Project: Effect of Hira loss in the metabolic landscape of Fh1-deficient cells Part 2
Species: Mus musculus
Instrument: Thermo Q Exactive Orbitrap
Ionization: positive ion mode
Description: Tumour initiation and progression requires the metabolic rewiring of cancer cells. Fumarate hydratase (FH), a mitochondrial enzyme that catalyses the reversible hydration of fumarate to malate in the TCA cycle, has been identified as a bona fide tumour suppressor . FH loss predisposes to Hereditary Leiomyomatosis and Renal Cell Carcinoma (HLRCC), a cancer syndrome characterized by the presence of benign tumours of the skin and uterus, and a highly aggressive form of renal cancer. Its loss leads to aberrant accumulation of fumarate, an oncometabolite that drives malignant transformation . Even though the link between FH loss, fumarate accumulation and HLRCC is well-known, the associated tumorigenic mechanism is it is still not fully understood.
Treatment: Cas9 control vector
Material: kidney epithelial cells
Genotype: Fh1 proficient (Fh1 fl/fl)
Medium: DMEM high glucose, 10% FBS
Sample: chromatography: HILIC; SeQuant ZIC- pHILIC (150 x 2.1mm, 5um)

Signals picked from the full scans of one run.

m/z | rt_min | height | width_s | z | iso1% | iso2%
212.112 | 7.48 | 2.1e5 | 12 | - | - | -
354.036 | 7.48 | 1.9e5 | 20 | - | - | -
163.060 | 7.48 | 1.9e5 | 12 | - | - | -
246.133 | 7.48 | 1.6e5 | 12 | - | - | -
372.232 | 7.48 | 1.2e5 | 24 | - | - | -
180.087 | 7.50 | 1.2e6 | 22 | 1 | 9 | -
79.021 | 7.50 | 9.8e5 | 16 | - | - | -
91.054 | 7.50 | 7.0e5 | 6 | - | - | -
213.094 | 7.50 | 6.6e5 | 54 | - | - | -
198.097 | 7.50 | 5.1e5 | 15 | - | - | -
145.049 | 7.50 | 4.8e5 | 21 | - | - | -
420.213 | 7.50 | 4.5e5 | 22 | 1 | 23 | -
88.076 | 7.50 | 4.5e5 | 12 | - | - | -
111.117 | 7.50 | 4.2e5 | 295 | - | - | -
164.070 | 7.50 | 3.8e5 | 10 | - | - | -
127.039 | 7.50 | 3.2e5 | 22 | - | - | -
536.165 | 7.50 | 2.5e5 | 163 | - | - | -
198.112 | 7.50 | 1.3e5 | 33 | - | - | -
193.095 | 7.52 | 9.6e5 | 37 | - | - | -
393.169 | 7.52 | 9.4e5 | 24 | 1 | 19 | -
403.232 | 7.52 | 9.2e5 | 65 | - | - | -
391.284 | 7.52 | 3.6e5 | 51 | - | - | -
174.992 | 7.52 | 3.5e5 | 63 | - | - | -
344.034 | 7.52 | 1.7e5 | 54 | - | - | -
259.154 | 7.52 | 1.6e5 | 10 | - | - | -
329.159 | 7.52 | 1.5e5 | 9 | - | - | -
97.028 | 7.52 | 1.3e5 | 14 | - | - | -
162.120 | 7.54 | 3.5e5 | 20 | - | - | -
85.028 | 7.54 | 2.8e5 | 20 | - | - | -
163.110 | 7.54 | 2.3e5 | 17 | - | - | -
167.062 | 7.54 | 1.4e5 | 23 | - | - | -
138.082 | 7.54 | 1.3e5 | 10 | - | - | -
204.063 | 7.56 | 7.4e5 | 26 | - | - | -
182.104 | 7.56 | 2.4e5 | 16 | - | - | -
332.185 | 7.56 | 2.3e5 | 69 | - | - | -
212.086 | 7.58 | 1.0e6 | 45 | - | - | -
98.984 | 7.58 | 7.3e5 | 14 | - | - | -
363.155 | 7.58 | 3.3e5 | 21 | - | - | -
182.015 | 7.58 | 3.0e5 | 16 | - | - | -
193.134 | 7.58 | 2.7e5 | 45 | - | - | -
404.236 | 7.58 | 2.5e5 | 45 | - | - | -
148.043 | 7.58 | 2.1e5 | 6 | - | - | -
495.091 | 7.58 | 1.4e5 | 27 | - | - | -
194.098 | 7.58 | 1.3e5 | 16 | - | - | -
95.049 | 7.60 | 8.7e5 | 14 | - | - | -
88.076 | 7.60 | 4.7e5 | 9 | - | - | -
248.124 | 7.60 | 3.4e5 | 35 | - | - | -
165.047 | 7.60 | 2.3e5 | 6 | - | - | -
212.078 | 7.60 | 2.3e5 | 9 | - | - | -
136.070 | 7.60 | 2.3e5 | 13 | - | - | -
160.076 | 7.60 | 1.7e5 | 23 | - | - | -
183.101 | 7.60 | 1.3e5 | 14 | - | - | -
210.170 | 7.60 | 1.3e5 | 14 | - | - | -
126.091 | 7.60 | 1.3e5 | 5 | - | - | -
212.084 | 7.63 | 8.3e5 | 37 | - | - | -
121.065 | 7.63 | 6.9e5 | 11 | - | - | -
117.074 | 7.63 | 6.2e5 | 5 | - | - | -
257.149 | 7.63 | 4.6e5 | 59 | - | - | -
228.123 | 7.63 | 4.5e5 | 46 | - | - | -
150.058 | 7.63 | 3.9e5 | 6 | - | - | -
107.049 | 7.63 | 2.5e5 | 29 | - | - | -
172.097 | 7.63 | 2.4e5 | 40 | - | - | -
150.055 | 7.63 | 2.4e5 | 8 | - | - | -
422.184 | 7.63 | 1.9e5 | 5 | - | - | -
166.054 | 7.63 | 1.6e5 | 6 | - | - | -
194.045 | 7.63 | 1.5e5 | 8 | - | - | -
172.110 | 7.63 | 1.2e5 | 29 | - | - | -
118.065 | 7.65 | 1.3e6 | 23 | - | - | -
212.106 | 7.65 | 7.0e5 | 25 | - | - | -
164.071 | 7.65 | 4.3e5 | 20 | - | - | -
158.081 | 7.65 | 3.4e5 | 40 | - | - | -
369.213 | 7.65 | 3.2e5 | 34 | - | - | -
256.165 | 7.65 | 2.6e5 | 51 | - | - | -
212.178 | 7.65 | 2.6e5 | 40 | - | - | -
148.097 | 7.65 | 2.0e5 | 25 | - | - | -
191.111 | 7.65 | 2.0e5 | 49 | - | - | -
142.948 | 7.65 | 1.6e5 | 8 | - | - | -
287.149 | 7.65 | 1.6e5 | 31 | - | - | -
134.060 | 7.65 | 1.6e5 | 9 | - | - | -
262.144 | 7.65 | 1.5e5 | 11 | - | - | -
91.054 | 7.67 | 1.1e6 | 19 | 1 | 10 | -
95.049 | 7.67 | 8.6e5 | 14 | - | - | -
182.147 | 7.67 | 3.4e5 | 22 | - | - | -
182.012 | 7.67 | 2.9e5 | 6 | - | - | -
182.095 | 7.67 | 2.1e5 | 26 | - | - | -
429.101 | 7.67 | 1.9e5 | 20 | - | - | -
188.070 | 7.67 | 1.4e5 | 15 | - | - | -
526.431 | 7.67 | 1.3e5 | 8 | - | - | -
226.045 | 7.69 | 1.3e6 | 28 | - | - | -
79.021 | 7.69 | 9.2e5 | 11 | - | - | -
121.065 | 7.69 | 7.0e5 | 13 | - | - | -
182.088 | 7.69 | 6.8e5 | 24 | - | - | -
182.092 | 7.69 | 6.0e5 | 29 | - | - | -
137.060 | 7.69 | 4.3e5 | 26 | - | - | -
165.047 | 7.69 | 2.7e5 | 11 | - | - | -
103.054 | 7.69 | 2.6e5 | 24 | - | - | -
161.092 | 7.69 | 2.5e5 | 21 | 1 | 19 | -
77.038 | 7.69 | 1.4e5 | 15 | - | - | -
132.081 | 7.69 | 1.3e5 | 11 | - | - | -
521.336 | 7.69 | 1.2e5 | 11 | - | - | -
102.128 | 7.71 | 1.5e6 | 5 | - | - | -
183.078 | 7.71 | 7.6e5 | 28 | - | - | -
206.081 | 7.71 | 5.0e5 | 24 | - | - | -
182.106 | 7.71 | 4.9e5 | 6 | - | - | -
182.059 | 7.71 | 4.3e5 | 13 | - | - | -
212.127 | 7.71 | 3.2e5 | 8 | - | - | -
212.067 | 7.71 | 2.6e5 | 14 | - | - | -
136.081 | 7.71 | 2.4e5 | 24 | - | - | -
145.097 | 7.71 | 1.7e5 | 18 | - | - | -
182.101 | 7.71 | 1.6e5 | 16 | - | - | -
212.060 | 7.71 | 1.5e5 | 5 | - | - | -
505.221 | 7.71 | 1.3e5 | 11 | - | - | -
160.133 | 7.73 | 1.3e6 | 25 | - | - | -
120.052 | 7.73 | 4.6e5 | 26 | - | - | -
109.065 | 7.73 | 1.8e5 | 26 | - | - | -
137.073 | 7.73 | 1.4e5 | 11 | - | - | -
182.013 | 7.75 | 2.8e5 | 11 | - | - | -
182.150 | 7.75 | 2.0e5 | 15 | - | - | -
142.086 | 7.75 | 1.9e5 | 28 | - | - | -
227.048 | 7.75 | 1.5e5 | 15 | - | - | -
226.107 | 7.75 | 1.2e5 | 18 | - | - | -
244.118 | 7.75 | 1.2e5 | 8 | - | - | -
125.107 | 7.75 | 1.2e5 | 5 | - | - | -
100.039 | 7.75 | 1.2e5 | 8 | - | - | -
120.065 | 7.77 | 2.8e5 | 35 | - | - | -
212.009 | 7.77 | 1.9e5 | 13 | - | - | -
229.118 | 7.77 | 1.8e5 | 26 | - | - | -
102.055 | 7.77 | 1.2e5 | 31 | - | - | -
88.076 | 7.81 | 3.7e5 | 13 | - | - | -
202.180 | 7.81 | 1.2e5 | 18 | - | - | -
165.112 | 7.81 | 1.2e5 | 34 | - | - | -
212.012 | 7.83 | 1.4e5 | 21 | - | - | -
253.180 | 7.83 | 1.3e5 | 6 | - | - | -
410.184 | 7.83 | 1.2e5 | 35 | - | - | -
537.166 | 7.86 | 1.6e5 | 24 | - | - | -
122.096 | 7.86 | 1.3e5 | 31 | - | - | -
215.076 | 7.86 | 1.3e5 | 6 | - | - | -
272.134 | 7.88 | 1.5e5 | 9 | - | - | -
164.136 | 7.88 | 1.3e5 | 24 | - | - | -
255.107 | 7.88 | 1.3e5 | 9 | - | - | -
79.021 | 7.92 | 9.0e5 | 10 | - | - | -
158.154 | 7.92 | 2.6e5 | 49 | - | - | -
212.062 | 7.92 | 1.9e5 | 8 | - | - | -
288.150 | 7.92 | 1.7e5 | 75 | - | - | -
549.064 | 7.94 | 1.7e5 | 24 | - | - | -
212.124 | 7.94 | 1.3e5 | 14 | - | - | -
144.102 | 7.96 | 5.1e5 | 23 | 1 | 6 | -
88.076 | 7.98 | 2.6e5 | 9 | - | - | -
159.051 | 7.98 | 1.2e5 | 11 | - | - | -
79.229 | 8.09 | 4.4e5 | 23 | - | - | -
79.007 | 8.09 | 3.3e5 | 21 | - | - | -
392.051 | 8.09 | 1.4e5 | 19 | - | - | -
178.123 | 8.09 | 1.2e5 | 16 | - | - | -
420.550 | 8.11 | 1.7e5 | 21 | - | - | -
558.051 | 8.13 | 1.5e5 | 19 | - | - | -
610.055 | 8.13 | 1.5e5 | 16 | - | - | -
416.556 | 8.13 | 1.2e5 | 14 | - | - | -
232.043 | 8.15 | 1.5e5 | 23 | - | - | -
526.557 | 8.15 | 1.3e5 | 20 | - | - | -
525.558 | 8.15 | 1.2e5 | 26 | - | - | -
287.044 | 8.17 | 6.9e5 | 31 | - | - | -
471.557 | 8.17 | 2.4e5 | 18 | - | - | -
88.076 | 8.17 | 2.2e5 | 9 | - | - | -
552.559 | 8.17 | 1.2e5 | 21 | - | - | -
179.040 | 8.19 | 7.0e5 | 29 | - | - | -
389.056 | 8.19 | 4.8e5 | 30 | - | - | -
79.451 | 8.19 | 3.9e5 | 25 | - | - | -
344.042 | 8.19 | 2.3e5 | 26 | - | - | -
500.054 | 8.19 | 1.9e5 | 28 | - | - | -
378.132 | 8.19 | 1.7e5 | 20 | - | - | -
654.072 | 8.19 | 1.3e5 | 25 | - | - | -
342.044 | 8.21 | 1.0e6 | 34 | - | - | -
114.091 | 8.21 | 8.4e5 | 9 | - | - | -
450.048 | 8.21 | 7.8e5 | 33 | - | - | -
283.049 | 8.21 | 6.7e5 | 30 | - | - | -
395.047 | 8.21 | 6.0e5 | 33 | - | - | -
419.552 | 8.21 | 2.9e5 | 16 | - | - | -
79.450 | 8.21 | 2.7e5 | 26 | - | - | -
472.555 | 8.21 | 2.3e5 | 23 | - | - | -
397.044 | 8.21 | 2.1e5 | 26 | - | - | -
552.060 | 8.23 | 1.5e6 | 28 | - | - | -
336.053 | 8.23 | 1.5e6 | 34 | - | - | -
716.061 | 8.23 | 1.3e6 | 30 | - | - | -
553.058 | 8.23 | 1.2e6 | 26 | - | - | -
393.050 | 8.23 | 1.1e6 | 28 | - | - | -
721.054 | 8.23 | 1.1e6 | 33 | - | - | -
660.063 | 8.23 | 8.6e5 | 31 | - | - | -
551.061 | 8.23 | 7.7e5 | 28 | - | - | -
177.043 | 8.23 | 7.6e5 | 28 | - | - | -
447.051 | 8.23 | 4.1e5 | 20 | - | - | -
872.076 | 8.23 | 2.7e5 | 13 | - | - | -
181.037 | 8.23 | 2.6e5 | 26 | - | - | -
452.045 | 8.23 | 2.4e5 | 24 | - | - | -
871.078 | 8.23 | 2.1e5 | 6 | - | - | -
473.553 | 8.23 | 1.9e5 | 10 | - | - | -
421.549 | 8.23 | 1.7e5 | 15 | - | - | -
713.565 | 8.23 | 1.6e5 | 8 | - | - | -
366.549 | 8.23 | 1.6e5 | 13 | - | - | -
470.558 | 8.23 | 1.5e5 | 6 | - | - | -
553.558 | 8.23 | 1.3e5 | 14 | - | - | -
503.051 | 8.25 | 1.4e6 | 34 | - | - | -
554.057 | 8.25 | 1.4e6 | 29 | 1 | 49 | 37
285.046 | 8.25 | 1.1e6 | 29 | - | - | -
605.063 | 8.25 | 1.1e6 | 31 | 1 | 36 | 99
495.063 | 8.25 | 1.0e6 | 31 | - | - | -
442.059 | 8.25 | 9.9e5 | 35 | - | - | -
550.063 | 8.25 | 7.4e5 | 28 | - | - | -
658.066 | 8.25 | 7.2e5 | 35 | - | - | -
609.057 | 8.25 | 7.2e5 | 35 | - | - | -
662.060 | 8.25 | 6.0e5 | 31 | - | - | -
603.067 | 8.25 | 5.8e5 | 31 | 1 | 31 | -
79.229 | 8.25 | 5.3e5 | 9 | - | - | -
505.048 | 8.25 | 4.9e5 | 30 | - | - | -
445.054 | 8.25 | 4.3e5 | 19 | - | - | -
656.069 | 8.25 | 4.1e5 | 36 | - | - | -
79.228 | 8.25 | 3.8e5 | 6 | - | - | -
664.057 | 8.25 | 3.2e5 | 31 | - | - | -
79.006 | 8.25 | 2.7e5 | 9 | - | - | -
723.051 | 8.25 | 2.6e5 | 29 | - | - | -
611.054 | 8.25 | 2.6e5 | 31 | - | - | -
873.074 | 8.25 | 2.6e5 | 16 | 1 | 87 | 78
289.041 | 8.25 | 2.5e5 | 24 | - | - | -
339.048 | 8.25 | 2.4e5 | 24 | - | - | -
417.555 | 8.25 | 2.1e5 | 14 | - | - | -
498.056 | 8.25 | 1.9e5 | 24 | - | - | -
79.673 | 8.25 | 1.8e5 | 29 | - | - | -
78.785 | 8.25 | 1.8e5 | 28 | - | - | -
601.068 | 8.25 | 1.7e5 | 16 | - | - | -
712.566 | 8.25 | 1.7e5 | 24 | - | - | -
449.048 | 8.25 | 1.5e5 | 16 | - | - | -
714.564 | 8.25 | 1.4e5 | 18 | - | - | -
364.551 | 8.25 | 1.4e5 | 19 | - | - | -
341.045 | 8.25 | 1.4e5 | 18 | - | - | -
79.671 | 8.25 | 1.3e5 | 29 | - | - | -
78.784 | 8.25 | 1.2e5 | 24 | - | - | -
391.053 | 8.27 | 1.2e6 | 29 | - | - | -
129.055 | 8.27 | 1.1e6 | 16 | 1 | 8 | -
130.050 | 8.27 | 3.7e5 | 73 | - | - | -
418.553 | 8.27 | 3.5e5 | 9 | - | - | -
365.550 | 8.27 | 1.5e5 | 29 | - | - | -
337.051 | 8.27 | 1.3e5 | 18 | - | - | -
311.549 | 8.27 | 1.3e5 | 13 | - | - | -
666.054 | 8.27 | 1.2e5 | 23 | - | - | -
711.569 | 8.27 | 1.2e5 | 13 | - | - | -
199.108 | 8.30 | 1.2e5 | 41 | - | - | -
83.049 | 8.30 | 1.2e5 | 21 | - | - | -
165.076 | 8.32 | 1.1e6 | 19 | 1 | 8 | -
147.065 | 8.32 | 8.8e5 | 18 | 1 | 8 | -
111.044 | 8.32 | 4.7e5 | 20 | - | - | -
200.113 | 8.34 | 4.1e5 | 19 | - | - | -
373.151 | 8.34 | 4.0e5 | 6 | - | - | -
390.177 | 8.34 | 2.9e5 | 9 | - | - | -
188.092 | 8.34 | 2.4e5 | 19 | - | - | -
274.092 | 8.34 | 2.1e5 | 5 | - | - | -
99.044 | 8.34 | 1.6e5 | 15 | - | - | -
144.065 | 8.34 | 1.5e5 | 30 | - | - | -
304.086 | 8.34 | 1.4e5 | 4 | - | - | -
234.108 | 8.34 | 1.3e5 | 9 | - | - | -
206.102 | 8.34 | 1.3e5 | 15 | - | - | -
212.105 | 8.36 | 6.3e5 | 33 | - | - | -
124.087 | 8.36 | 5.5e5 | 60 | - | - | -
395.133 | 8.36 | 4.3e5 | 8 | - | - | -
364.117 | 8.36 | 3.2e5 | 8 | - | - | -
212.078 | 8.36 | 3.2e5 | 11 | - | - | -
243.109 | 8.36 | 2.5e5 | 9 | - | - | -
212.009 | 8.36 | 2.3e5 | 15 | - | - | -
177.087 | 8.36 | 1.6e5 | 9 | - | - | -
156.102 | 8.36 | 1.6e5 | 18 | - | - | -
343.234 | 8.36 | 1.2e5 | 9 | - | - | -
79.021 | 8.38 | 9.4e5 | 54 | - | - | -
131.081 | 8.38 | 7.8e5 | 13 | - | - | -
198.089 | 8.38 | 7.0e5 | 10 | - | - | -
387.147 | 8.38 | 3.5e5 | 6 | - | - | -
212.126 | 8.38 | 3.4e5 | 9 | - | - | -
246.095 | 8.38 | 3.2e5 | 9 | - | - | -
256.165 | 8.38 | 1.9e5 | 55 | - | - | -
305.159 | 8.38 | 1.3e5 | 20 | - | - | -
403.232 | 8.40 | 9.8e5 | 76 | - | - | -
147.022 | 8.40 | 6.1e5 | 9 | - | - | -
212.066 | 8.40 | 2.3e5 | 14 | - | - | -
365.207 | 8.40 | 2.3e5 | 55 | - | - | -
261.144 | 8.40 | 1.9e5 | 9 | - | - | -
606.220 | 8.40 | 1.3e5 | 6 | - | - | -
151.054 | 8.42 | 1.3e6 | 14 | 1 | 6 | 6
116.071 | 8.42 | 1.1e6 | 15 | - | - | -
416.156 | 8.42 | 5.8e5 | 13 | 1 | 14 | -
230.113 | 8.42 | 3.3e5 | 20 | - | - | -
347.170 | 8.42 | 2.7e5 | 51 | - | - | -
136.062 | 8.44 | 4.7e5 | 77 | - | - | -
130.086 | 8.44 | 3.9e5 | 23 | - | - | -
191.057 | 8.44 | 1.5e5 | 9 | - | - | -
417.209 | 8.44 | 1.2e5 | 11 | - | - | -
88.076 | 8.46 | 5.7e5 | 14 | - | - | -
170.092 | 8.46 | 2.7e5 | 23 | - | - | -
148.097 | 8.48 | 1.0e6 | 16 | - | - | -
274.187 | 8.48 | 4.2e5 | 19 | - | - | -
188.035 | 8.48 | 3.8e5 | 11 | - | - | -
313.175 | 8.48 | 3.4e5 | 61 | - | - | -
149.027 | 8.48 | 2.7e5 | 11 | - | - | -
212.075 | 8.48 | 1.8e5 | 10 | - | - | -
197.090 | 8.51 | 1.0e6 | 13 | 1 | 8 | -
249.108 | 8.51 | 2.9e5 | 14 | - | - | -
377.141 | 8.51 | 2.5e5 | 14 | - | - | -
129.102 | 8.51 | 1.5e5 | 18 | - | - | -
329.159 | 8.51 | 1.2e5 | 21 | - | - | -
114.091 | 8.53 | 1.2e6 | 23 | - | - | -
279.159 | 8.53 | 3.2e5 | 77 | - | - | -
386.195 | 8.53 | 2.4e5 | 14 | - | - | -
328.153 | 8.53 | 2.4e5 | 20 | - | - | -
112.076 | 8.53 | 2.2e5 | 19 | - | - | -
163.071 | 8.53 | 1.6e5 | 19 | - | - | -
183.102 | 8.53 | 1.2e5 | 31 | - | - | -
408.177 | 8.53 | 1.2e5 | 11 | - | - | -
241.154 | 8.55 | 6.4e5 | 77 | - | - | -
158.081 | 8.55 | 2.4e5 | 34 | - | - | -
400.244 | 8.57 | 6.1e5 | 77 | - | - | -
212.124 | 8.57 | 2.4e5 | 10 | - | - | -
125.107 | 8.57 | 1.6e5 | 67 | - | - | -
200.172 | 8.59 | 2.0e5 | 63 | - | - | -
76.039 | 8.59 | 1.4e5 | 19 | - | - | -
132.065 | 8.61 | 6.8e5 | 19 | 1 | 4 | -
276.196 | 8.61 | 4.7e5 | 45 | - | - | -
123.055 | 8.61 | 2.9e5 | 59 | - | - | -
191.128 | 8.61 | 1.5e5 | 75 | - | - | -
139.050 | 8.61 | 1.3e5 | 33 | - | - | -
186.076 | 8.61 | 1.3e5 | 15 | - | - | -
204.087 | 8.63 | 6.9e5 | 24 | 1 | 10 | -
99.055 | 8.63 | 2.2e5 | 51 | - | - | -
212.060 | 8.65 | 2.6e5 | 14 | - | - | -
100.039 | 8.65 | 1.9e5 | 29 | - | - | -
425.214 | 8.65 | 1.6e5 | 44 | - | - | -
254.994 | 8.65 | 1.2e5 | 36 | - | - | -
118.063 | 8.65 | 1.2e5 | 15 | - | - | -
141.113 | 8.67 | 6.2e5 | 77 | - | - | -
401.195 | 8.67 | 3.7e5 | 50 | - | - | -
212.075 | 8.67 | 2.0e5 | 6 | - | - | -
150.112 | 8.67 | 1.2e5 | 51 | - | - | -
198.185 | 8.69 | 1.2e5 | 74 | - | - | -
212.182 | 8.74 | 1.8e5 | 6 | - | - | -
197.103 | 8.76 | 8.6e5 | 19 | 1 | 11 | -
486.281 | 8.76 | 2.1e5 | 45 | - | - | -
509.185 | 8.76 | 1.2e5 | 43 | - | - | -
114.091 | 8.78 | 1.2e6 | 10 | - | - | -
458.216 | 8.78 | 8.3e5 | 15 | 1 | 22 | -
90.055 | 8.78 | 7.7e5 | 9 | - | - | -
136.076 | 8.80 | 9.8e5 | 20 | - | - | -
162.112 | 8.80 | 6.1e5 | 5 | - | - | -
269.110 | 8.80 | 4.3e5 | 14 | - | - | -
168.069 | 8.80 | 3.6e5 | 5 | - | - | -
786.164 | 8.80 | 2.8e5 | 15 | 1 | 47 | -
120.081 | 8.80 | 2.1e5 | 8 | - | - | -
204.123 | 8.80 | 1.8e5 | 5 | - | - | -
333.169 | 8.80 | 1.8e5 | 38 | - | - | -
138.066 | 8.80 | 1.5e5 | 53 | - | - | -
440.206 | 8.82 | 3.8e5 | 35 | 1 | 19 | -
480.198 | 8.82 | 2.8e5 | 14 | 1 | 27 | -
270.119 | 8.82 | 1.9e5 | 12 | - | - | -
506.296 | 8.82 | 1.8e5 | 40 | - | - | -
98.984 | 8.84 | 7.5e5 | 46 | - | - | -
656.252 | 8.84 | 6.0e5 | 48 | - | - | -
457.269 | 8.84 | 1.3e5 | 18 | - | - | -
242.158 | 8.84 | 1.2e5 | 48 | - | - | -
204.098 | 8.86 | 5.1e5 | 15 | - | - | -
401.247 | 8.86 | 1.4e5 | 51 | - | - | -
301.142 | 8.86 | 1.2e5 | 13 | - | - | -
291.021 | 8.86 | 1.2e5 | 11 | - | - | -
157.097 | 8.88 | 2.5e5 | 53 | - | - | -
502.109 | 8.88 | 1.2e5 | 9 | - | - | -
269.039 | 8.90 | 7.1e5 | 12 | - | - | -
447.159 | 8.90 | 2.8e5 | 25 | - | - | -
101.071 | 8.90 | 1.7e5 | 50 | - | - | -
189.100 | 8.90 | 1.5e5 | 16 | - | - | -
244.118 | 8.90 | 1.3e5 | 37 | - | - | -
241.129 | 8.90 | 1.2e5 | 11 | - | - | -
114.091 | 8.92 | 1.2e6 | 14 | - | - | -
382.200 | 8.92 | 7.8e5 | 55 | - | - | -
88.076 | 8.92 | 6.8e5 | 20 | - | - | -
480.127 | 8.92 | 5.4e5 | 12 | 1 | 18 | -
432.068 | 8.92 | 1.6e5 | 14 | - | - | -
147.080 | 8.92 | 1.4e5 | 27 | - | - | -
316.162 | 8.94 | 2.2e5 | 46 | - | - | -
461.139 | 8.94 | 1.9e5 | 22 | - | - | -
130.159 | 8.94 | 1.5e5 | 69 | - | - | -
180.087 | 8.97 | 1.5e6 | 15 | - | - | -
134.081 | 8.97 | 6.9e5 | 7 | - | - | -
474.161 | 8.97 | 4.0e5 | 20 | - | - | -
122.081 | 8.97 | 3.9e5 | 53 | - | - | -
256.090 | 8.97 | 1.4e5 | 20 | - | - | -
425.178 | 8.97 | 1.4e5 | 48 | - | - | -
88.076 | 8.99 | 5.6e5 | 5 | - | - | -
171.076 | 8.99 | 4.9e5 | 19 | - | - | -
342.202 | 8.99 | 4.5e5 | 43 | - | - | -
292.035 | 8.99 | 1.9e5 | 16 | - | - | -
279.118 | 8.99 | 1.6e5 | 12 | - | - | -
550.708 | 8.99 | 1.4e5 | 20 | - | - | -
191.110 | 9.01 | 3.8e5 | 74 | - | - | -
104.107 | 9.01 | 3.7e5 | 5 | - | - | -
212.180 | 9.01 | 2.9e5 | 24 | - | - | -
430.071 | 9.01 | 1.7e5 | 39 | - | - | -
263.073 | 9.03 | 8.6e5 | 24 | 1 | 15 | -
